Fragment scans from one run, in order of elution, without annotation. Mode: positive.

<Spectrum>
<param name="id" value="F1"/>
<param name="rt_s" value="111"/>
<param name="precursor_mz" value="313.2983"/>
<MZ>109.0715 117.0119 123.0486 137.0203 165.1160 166.0216 183.9276 198.9912 219.0842 238.7606 239.1268 239.8607 240.1141 256.8654 257.0568 275.8337 294.7719 295.8471</MZ>
<RelativeIntensity>73 21 67 15 55 47 19 37 50 100 24 9 85 58 87 30 64 65</RelativeIntensity>
</Spectrum>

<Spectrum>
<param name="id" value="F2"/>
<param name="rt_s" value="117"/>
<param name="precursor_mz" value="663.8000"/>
<MZ>495.1465 496.1385 551.2297 552.2545 552.5732 607.3029 607.9623 608.3065</MZ>
<RelativeIntensity>32 20 96 35 6 100 6 25</RelativeIntensity>
</Spectrum>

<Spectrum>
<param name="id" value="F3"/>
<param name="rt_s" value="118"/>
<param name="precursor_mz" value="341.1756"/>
<MZ>134.9908 137.0717 173.0484 188.8345 194.2082 199.1469 209.0082 215.0213 283.9713 296.1780 297.0531 336.9278</MZ>
<RelativeIntensity>88 5 12 31 28 29 76 45 65 100 75 79</RelativeIntensity>
</Spectrum>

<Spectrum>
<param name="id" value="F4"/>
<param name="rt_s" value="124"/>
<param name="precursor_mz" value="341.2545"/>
<MZ>107.0223 111.0851 121.1463 123.1155 131.0620 151.0221 173.1106 176.1155 177.0842 267.7995 285.1313 285.9898 301.2730 318.7715 323.0532 323.9859 336.9584</MZ>
<RelativeIntensity>47 59 68 62 57 78 19 18 77 92 30 25 100 44 68 10 33</RelativeIntensity>
</Spectrum>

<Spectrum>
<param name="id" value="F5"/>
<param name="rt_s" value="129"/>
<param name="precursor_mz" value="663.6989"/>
<MZ>495.1984 496.1513 498.2768 551.2316 552.1945 607.2595 608.2763 608.4575 653.3969</MZ>
<RelativeIntensity>22 14 4 88 30 100 28 5 4</RelativeIntensity>
</Spectrum>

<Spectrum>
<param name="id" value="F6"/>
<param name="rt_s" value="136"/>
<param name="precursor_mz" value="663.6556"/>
<MZ>495.0264 495.2017 496.0960 551.2125 552.2537 607.3148 607.8594 608.3002</MZ>
<RelativeIntensity>20 7 19 66 43 100 5 29</RelativeIntensity>
</Spectrum>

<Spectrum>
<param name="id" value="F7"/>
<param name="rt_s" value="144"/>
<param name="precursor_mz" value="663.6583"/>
<MZ>495.0986 496.1404 517.9288 526.4922 528.0533 530.4904 551.2166 552.2155 552.4387 553.8309 559.6934 569.5875 573.2723 607.2863 608.3218 617.1039 644.0536 648.1954</MZ>
<RelativeIntensity>41 21 4 5 5 6 93 16 9 6 4 6 6 100 34 5 5 6</RelativeIntensity>
</Spectrum>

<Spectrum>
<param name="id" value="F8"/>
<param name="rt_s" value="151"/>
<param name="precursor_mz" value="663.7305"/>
<MZ>495.0662 496.0862 551.2205 551.7113 552.2863 555.8661 606.1370 607.3229 608.0618 608.3164 647.3601</MZ>
<RelativeIntensity>38 24 66 6 18 5 5 100 7 22 9</RelativeIntensity>
</Spectrum>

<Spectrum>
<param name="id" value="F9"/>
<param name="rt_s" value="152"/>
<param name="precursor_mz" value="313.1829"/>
<MZ>109.0284 113.0820 128.9577 137.1740 151.1322 160.9904 176.8958 195.8344 219.0529 221.2399 225.8614 236.9908 238.9906 239.9771 256.8026 269.1155 295.0527 295.8340 296.1335 299.0207</MZ>
<RelativeIntensity>81 26 9 26 6 31 8 43 39 19 5 30 52 66 15 19 20 30 100 8</RelativeIntensity>
</Spectrum>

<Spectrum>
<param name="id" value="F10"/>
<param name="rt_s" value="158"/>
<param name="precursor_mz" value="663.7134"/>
<MZ>495.1313 496.1104 536.0532 542.9906 551.2291 552.1898 607.2969 608.3257</MZ>
<RelativeIntensity>26 9 6 4 100 30 72 22</RelativeIntensity>
</Spectrum>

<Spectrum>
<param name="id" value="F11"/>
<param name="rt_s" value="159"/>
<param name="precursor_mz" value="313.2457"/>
<MZ>109.0550 120.9593 123.0751 159.0219 177.1783 209.0843 240.0270 257.1641 292.9905 293.9232 295.9009 296.1204</MZ>
<RelativeIntensity>89 100 41 16 18 49 44 61 27 6 41 69</RelativeIntensity>
</Spectrum>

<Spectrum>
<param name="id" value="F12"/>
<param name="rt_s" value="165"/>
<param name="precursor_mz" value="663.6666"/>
<MZ>495.0785 496.0964 551.2054 551.5560 552.2092 590.1946 607.2814 608.2968 647.3306</MZ>
<RelativeIntensity>21 17 69 5 38 7 100 26 7</RelativeIntensity>
</Spectrum>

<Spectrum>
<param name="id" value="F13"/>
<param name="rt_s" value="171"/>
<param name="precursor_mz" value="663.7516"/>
<MZ>250.8345 302.9905 334.0594 491.2408 495.0925 495.4082 496.1180 506.8659 544.2063 551.2000 552.0142 552.2745 599.1547 601.1384 607.3242 608.3596</MZ>
<RelativeIntensity>5 4 5 4 40 6 23 4 5 81 4 25 5 7 100 35</RelativeIntensity>
</Spectrum>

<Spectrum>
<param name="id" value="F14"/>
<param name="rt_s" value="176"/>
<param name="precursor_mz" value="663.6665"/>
<MZ>468.8038 495.1095 496.1402 549.2504 551.2014 552.1844 607.3029 608.2341 608.4931</MZ>
<RelativeIntensity>5 21 13 6 100 16 50 15 6</RelativeIntensity>
</Spectrum>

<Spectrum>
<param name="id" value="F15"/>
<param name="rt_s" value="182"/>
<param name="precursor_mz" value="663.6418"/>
<MZ>440.0259 486.1934 495.0786 495.1886 551.2010 552.2306 607.2897 607.5481 608.2424 608.4028</MZ>
<RelativeIntensity>5 6 31 7 100 26 82 8 25 5</RelativeIntensity>
</Spectrum>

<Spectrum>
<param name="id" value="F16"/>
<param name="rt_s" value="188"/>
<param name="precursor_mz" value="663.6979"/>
<MZ>240.9591 335.8138 372.8343 495.0743 496.1266 496.8968 499.8826 551.1536 551.4353 552.1921 553.0884 567.5847 607.2927 608.3206 608.5660</MZ>
<RelativeIntensity>4 9 5 26 26 5 4 80 13 21 4 6 100 47 6</RelativeIntensity>
</Spectrum>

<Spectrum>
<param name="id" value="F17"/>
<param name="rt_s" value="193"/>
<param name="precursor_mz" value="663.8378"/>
<MZ>252.9280 398.7093 481.8965 495.1148 496.1232 534.3030 537.2409 551.2245 552.2598 580.3031 607.2810 607.6124 608.2810 648.3657</MZ>
<RelativeIntensity>4 8 5 19 14 4 6 78 45 4 100 5 36 5</RelativeIntensity>
</Spectrum>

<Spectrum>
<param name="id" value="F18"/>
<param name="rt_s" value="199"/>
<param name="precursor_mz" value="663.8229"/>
<MZ>495.1191 495.4024 496.1685 550.9143 551.2289 551.8819 552.1913 581.8031 607.3204 608.2988 617.0841 630.1999 645.0760</MZ>
<RelativeIntensity>25 5 16 7 77 6 21 4 100 16 5 5 6</RelativeIntensity>
</Spectrum>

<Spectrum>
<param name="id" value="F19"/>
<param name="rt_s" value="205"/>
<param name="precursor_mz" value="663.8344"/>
<MZ>417.0233 495.1673 496.1250 520.5846 550.2717 551.2244 551.5624 552.2024 552.6189 607.3504 608.3076 626.9915 631.3779</MZ>
<RelativeIntensity>4 24 28 7 5 83 9 50 5 100 21 8 9</RelativeIntensity>
</Spectrum>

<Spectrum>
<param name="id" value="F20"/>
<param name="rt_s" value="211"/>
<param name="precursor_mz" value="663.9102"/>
<MZ>495.0816 496.1108 536.9912 549.1334 551.2325 551.7740 552.2025 552.3383 607.3021 608.2343 608.4888 617.0976 618.8676 632.9383 644.2005 645.2897 645.6093 647.2837 652.9918 662.3970</MZ>
<RelativeIntensity>34 10 6 6 83 8 24 4 100 16 6 5 6 5 5 4 5 5 5 5</RelativeIntensity>
</Spectrum>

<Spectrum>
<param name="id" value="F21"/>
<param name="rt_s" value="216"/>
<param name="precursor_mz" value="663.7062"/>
<MZ>379.3067 495.1930 496.1316 551.2432 551.6335 552.1851 564.3345 586.1560 607.3218 608.3737 628.1119 629.1597 648.2838</MZ>
<RelativeIntensity>5 48 28 95 8 43 5 5 100 32 6 5 5</RelativeIntensity>
</Spectrum>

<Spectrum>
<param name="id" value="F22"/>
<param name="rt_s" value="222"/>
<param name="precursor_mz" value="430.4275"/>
<MZ>211.9590 231.9910 233.0218 234.0263 254.1036 257.9603 307.8694 309.9140 310.0301 334.0850 349.1155 369.0083 383.9070 387.1786 397.0223 398.0640 402.9344 404.7810 406.2945 408.3695 410.8968 412.0999</MZ>
<RelativeIntensity>15 17 31 67 24 21 24 54 16 30 18 27 56 31 13 50 13 23 15 22 32 100</RelativeIntensity>
</Spectrum>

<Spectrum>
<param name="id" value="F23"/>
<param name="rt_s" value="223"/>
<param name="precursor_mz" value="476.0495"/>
<MZ>176.8652 179.0848 265.0083 352.9591 356.0218 363.6779 389.0219 402.9653 415.9367 416.8347 433.5214 444.1782 446.8031 456.9427 458.1859 459.0857 460.0739 463.9277</MZ>
<RelativeIntensity>5 7 6 6 9 6 4 7 5 8 4 5 6 8 8 100 32 5</RelativeIntensity>
</Spectrum>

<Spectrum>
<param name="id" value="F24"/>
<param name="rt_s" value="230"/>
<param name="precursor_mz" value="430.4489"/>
<MZ>148.9904 175.9593 233.9906 293.0530 310.0107 311.0093 334.1779 340.0217 383.9142 384.9910 387.9595 395.7744 402.7737 403.3538 406.0060 407.3409 409.9731 410.9913 412.0947 413.0411 419.3969 428.1174</MZ>
<RelativeIntensity>43 41 40 24 100 41 48 31 27 47 69 24 61 57 24 56 29 38 42 82 27 30</RelativeIntensity>
</Spectrum>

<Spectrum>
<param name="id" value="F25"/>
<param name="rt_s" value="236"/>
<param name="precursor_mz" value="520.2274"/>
<MZ>221.0449 251.0216 260.9279 262.0534 264.7412 309.0528 325.9294 338.9596 355.0844 376.9902 406.9595 444.0529 460.8967 492.5464 500.0116 500.1928 501.0161 502.0888 503.1458 503.9934 504.1441 508.3341</MZ>
<RelativeIntensity>9 10 12 13 11 9 15 9 15 13 13 13 9 16 26 27 29 25 100 22 11 17</RelativeIntensity>
</Spectrum>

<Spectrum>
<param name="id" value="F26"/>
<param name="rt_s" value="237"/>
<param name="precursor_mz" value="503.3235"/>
<MZ>167.0217 230.0529 346.0218 350.9293 361.1158 366.9906 377.9904 385.8914 416.8989 422.1797 428.9860 439.7091 440.9905 442.1469 443.9279 446.3342 449.8342 482.9281 483.4641 483.9599 485.0229 487.0531</MZ>
<RelativeIntensity>18 25 25 21 33 14 15 100 25 17 26 17 16 17 18 17 16 15 15 20 50 25</RelativeIntensity>
</Spectrum>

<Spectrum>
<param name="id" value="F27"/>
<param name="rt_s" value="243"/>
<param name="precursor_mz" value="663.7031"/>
<MZ>324.9291 358.9317 495.1284 495.9057 496.1788 551.2187 551.3865 552.2186 606.7550 607.3357 607.6714 608.3121 608.5399 626.2828 631.8044 662.0851</MZ>
<RelativeIntensity>5 4 13 7 11 72 6 24 5 100 6 33 7 6 5 5</RelativeIntensity>
</Spectrum>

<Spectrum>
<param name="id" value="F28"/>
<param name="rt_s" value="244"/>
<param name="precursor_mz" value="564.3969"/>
<MZ>209.0119 262.2809 293.7716 308.8472 339.7724 395.8352 413.0297 420.9597 422.8972 474.0456 497.9283 503.1349 516.9904 518.1243 523.9305 525.9277 527.0533 534.8508 541.2098 545.7540 546.9666 547.2270</MZ>
<RelativeIntensity>17 28 14 16 16 32 26 45 14 16 18 47 23 21 13 12 14 16 56 16 17 100</RelativeIntensity>
</Spectrum>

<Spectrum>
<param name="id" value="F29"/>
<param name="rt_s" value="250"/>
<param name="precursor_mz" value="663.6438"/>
<MZ>473.7094 495.0525 495.2250 496.1738 551.1843 552.2246 574.1166 585.1534 607.3215 608.2169 608.4866</MZ>
<RelativeIntensity>4 16 4 22 81 34 7 7 100 12 7</RelativeIntensity>
</Spectrum>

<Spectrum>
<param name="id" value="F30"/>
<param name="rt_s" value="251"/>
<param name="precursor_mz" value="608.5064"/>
<MZ>223.9607 337.9627 381.0844 390.8059 397.0531 400.7719 495.0779 503.2366 521.2121 531.0219 532.8073 533.7415 535.0303 544.1173 546.1777 551.0963 551.9613 562.0625 589.6165 591.2312 592.2325 605.6787</MZ>
<RelativeIntensity>23 15 23 26 12 14 12 11 13 28 12 21 18 18 11 12 12 20 16 100 15 15</RelativeIntensity>
</Spectrum>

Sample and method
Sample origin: Fungi
Mass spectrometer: amaZon X
Preparation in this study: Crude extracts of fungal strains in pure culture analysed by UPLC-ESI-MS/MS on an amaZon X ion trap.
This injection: setting: root endosphere isolate; material: crude extract of pure fungal culture; method: UPLC-ESI-MS/MS, amaZon X
Data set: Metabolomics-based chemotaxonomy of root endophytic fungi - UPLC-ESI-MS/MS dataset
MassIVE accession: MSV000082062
